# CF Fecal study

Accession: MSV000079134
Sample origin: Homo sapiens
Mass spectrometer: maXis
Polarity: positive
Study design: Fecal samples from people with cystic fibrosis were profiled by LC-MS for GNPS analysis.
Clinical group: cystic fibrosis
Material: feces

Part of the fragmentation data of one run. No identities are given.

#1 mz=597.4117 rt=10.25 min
#mz,relative abundance
95.085,91
107.087,91
124.085,248
125.073,90
126.063,171
145.104,77
149.131,119
156.090,73
157.102,117
164.105,77
165.091,258
183.121,95
203.148,91
221.154,292
236.235,94
237.249,79
247.172,125
247.244,120
265.255,288
297.279,1000
298.281,217
340.234,94
352.234,120
491.349,107
520.353,161
583.411,88
595.544,183
597.412,281

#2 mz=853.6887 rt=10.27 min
#mz,relative abundance
381.296,325
382.299,109
495.381,1000
496.384,338
497.386,54

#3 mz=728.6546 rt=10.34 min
#mz,relative abundance
147.082,44
149.097,67
153.091,73
165.092,210
195.012,54
195.102,37
207.102,790
208.103,122
256.264,958
257.266,167
258.277,181
285.241,61
306.277,55
307.223,64
313.268,60
431.396,44
473.398,1000
473.482,57
474.401,275
475.405,120

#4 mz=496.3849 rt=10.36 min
#mz,relative abundance
229.047,35
494.565,498
496.384,1000

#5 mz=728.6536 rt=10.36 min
#mz,relative abundance
149.097,83
153.091,81
165.090,205
207.101,1000
208.107,125
256.263,925
257.265,290
258.281,169
414.311,76
473.402,586
474.400,310
475.398,122
495.371,54
576.509,57
726.486,53

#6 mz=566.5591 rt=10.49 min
#mz,relative abundance
121.100,59
135.116,91
184.169,327
185.175,64
207.104,48
247.249,84
252.266,79
264.267,1000
265.271,239
282.280,160
283.289,71
297.278,82
423.422,61
426.330,51
473.394,69
528.509,148
546.521,467
547.526,206
548.525,70
550.541,74
566.562,341

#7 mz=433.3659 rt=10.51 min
#mz,relative abundance
123.081,33
150.068,55
151.075,1000
152.077,131
153.078,32
165.090,72
167.071,34
190.098,41
191.108,107
205.124,32
415.356,41
416.348,59
419.374,68
431.376,39

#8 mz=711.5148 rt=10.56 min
#mz,relative abundance
161.135,44
221.144,40
242.283,244
304.258,47
337.232,323
338.237,85
708.459,155
708.963,218
709.469,87
709.969,42
711.517,1000

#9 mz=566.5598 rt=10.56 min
#mz,relative abundance
109.102,35
145.087,34
184.170,312
185.172,75
252.268,144
253.272,40
264.269,1000
265.272,179
266.275,60
282.277,137
283.276,49
297.282,48
529.518,73
546.524,473
547.527,281
548.528,47
566.561,186

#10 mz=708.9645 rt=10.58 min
#mz,relative abundance
117.088,48
133.086,122
144.079,87
166.091,100
175.095,136
175.135,110
177.113,106
184.074,152
188.104,49
221.141,52
233.172,73
279.234,65
280.227,79
314.239,54
315.253,149
337.233,96
357.285,60
377.210,84
414.292,76
419.237,60
538.513,92
568.523,65
697.970,89
701.382,49
705.984,317
706.486,333
706.986,386
708.964,1000

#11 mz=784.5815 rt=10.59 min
#mz,relative abundance
184.073,1000
312.209,65
312.286,105
495.377,47
524.498,283
525.507,181
784.588,191

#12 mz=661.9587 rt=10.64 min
#mz,relative abundance
102.069,57
133.085,541
144.077,252
146.092,55
166.089,147
175.098,65
177.111,203
190.108,102
221.140,121
222.138,79
254.141,94
333.184,57
342.191,63
375.198,68
419.228,92
421.245,86
506.494,93
524.503,353
525.503,55
643.479,60
650.969,63
651.479,107
653.446,106
653.941,123
654.447,73
659.482,406
659.982,323
661.959,1000
